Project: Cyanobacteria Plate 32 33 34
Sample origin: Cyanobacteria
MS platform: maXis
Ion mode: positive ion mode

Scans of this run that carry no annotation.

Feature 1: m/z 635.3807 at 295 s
{"peaks": [[246.1594, 0.05], [279.1263, 0.06], [315.1893, 0.03], [325.2346, 1.00], [326.2392, 0.22], [327.2407, 0.05], [331.1512, 0.05], [333.2010, 0.21], [334.2059, 0.03], [337.1017, 0.04], [523.2382, 0.03]]}

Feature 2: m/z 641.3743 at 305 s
{"peaks": [[129.0750, 0.07], [206.1236, 0.07], [207.0999, 0.12], [208.1000, 0.10], [221.1165, 0.06], [246.1570, 0.07], [247.1303, 0.62], [248.1349, 0.05], [264.1399, 0.07], [287.1589, 0.14], [315.1927, 0.18], [316.1926, 0.09], [328.2205, 0.07], [331.1607, 0.07], [333.2034, 1.00], [334.2073, 0.25], [349.1691, 0.05]]}

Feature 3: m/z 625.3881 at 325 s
{"peaks": [[213.1219, 0.12], [231.0978, 0.49], [232.1031, 0.07], [235.2058, 0.06], [253.2132, 0.05], [291.1987, 0.06], [293.2081, 0.47], [294.2133, 0.06], [339.1917, 0.14], [340.1977, 0.07], [357.2037, 0.71], [358.2068, 0.14], [477.9930, 0.06], [540.0059, 0.06], [622.0262, 0.49], [622.4360, 0.05], [623.0306, 0.14], [625.3918, 1.00]]}

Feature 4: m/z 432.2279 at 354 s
{"peaks": [[190.1001, 0.04], [432.2278, 1.00]]}

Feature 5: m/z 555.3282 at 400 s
{"peaks": [[341.1990, 0.05], [555.3318, 1.00]]}

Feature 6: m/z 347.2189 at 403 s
{"peaks": [[105.0663, 0.05], [131.0840, 0.06], [147.1189, 0.06], [179.0623, 0.05], [209.1089, 0.05], [219.1365, 0.18], [220.1389, 0.07], [221.1136, 0.08], [222.1158, 0.06], [235.1285, 0.08], [236.1328, 0.07], [260.1740, 1.00], [260.2090, 0.08], [261.1784, 0.11], [277.1745, 0.07], [292.1648, 0.13], [327.2356, 0.08], [347.2207, 0.19]]}

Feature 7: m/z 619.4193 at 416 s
{"peaks": [[204.9718, 0.30], [267.9393, 0.30], [290.9247, 0.56], [323.1411, 0.57], [331.9535, 0.31], [343.2106, 0.24], [391.9821, 0.34], [393.9680, 0.51], [413.9818, 0.53], [415.9640, 0.47], [455.9875, 0.34], [475.9931, 0.48], [477.9835, 0.46], [540.0091, 1.00], [558.0209, 0.24], [559.0185, 0.29], [617.4048, 0.36], [619.4204, 0.67]]}

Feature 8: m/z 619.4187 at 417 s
{"peaks": [[254.0993, 0.26], [270.0008, 0.34], [289.9453, 0.43], [315.1694, 0.39], [331.9503, 0.95], [336.9472, 0.37], [349.9676, 0.23], [351.9590, 0.48], [389.2288, 0.26], [393.9735, 0.84], [403.2446, 0.34], [413.9713, 0.24], [455.9851, 0.46], [475.9947, 0.41], [477.9831, 0.33], [540.0029, 1.00], [558.0160, 0.56]]}

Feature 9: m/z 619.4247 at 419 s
{"peaks": [[245.9353, 0.17], [270.0007, 0.18], [289.9375, 0.18], [351.9590, 0.17], [353.9590, 0.17], [389.2334, 0.15], [395.9623, 0.34], [413.9764, 0.37], [455.9901, 0.20], [457.0020, 0.16], [475.9907, 0.39], [477.9857, 0.41], [517.3165, 0.32], [540.0045, 0.61], [558.0189, 0.19], [616.4926, 0.16], [617.3569, 0.17], [619.4285, 1.00]]}

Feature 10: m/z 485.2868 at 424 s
{"peaks": [[135.0790, 0.04], [194.1184, 0.05], [369.2040, 1.00], [370.2063, 0.26], [371.2136, 0.05], [391.3468, 0.05], [485.2846, 0.57]]}

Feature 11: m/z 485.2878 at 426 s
{"peaks": [[135.0829, 0.06], [254.0930, 0.04], [283.1758, 0.10], [369.2033, 1.00], [370.2060, 0.24], [371.2175, 0.10], [465.3772, 0.06], [483.2735, 0.04], [485.2860, 0.30]]}

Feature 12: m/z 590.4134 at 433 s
{"peaks": [[191.0933, 0.04], [250.1431, 0.02], [332.2162, 0.06], [333.2199, 0.02], [356.2833, 0.02], [357.2375, 0.02], [363.2575, 0.03], [590.4128, 1.00]]}
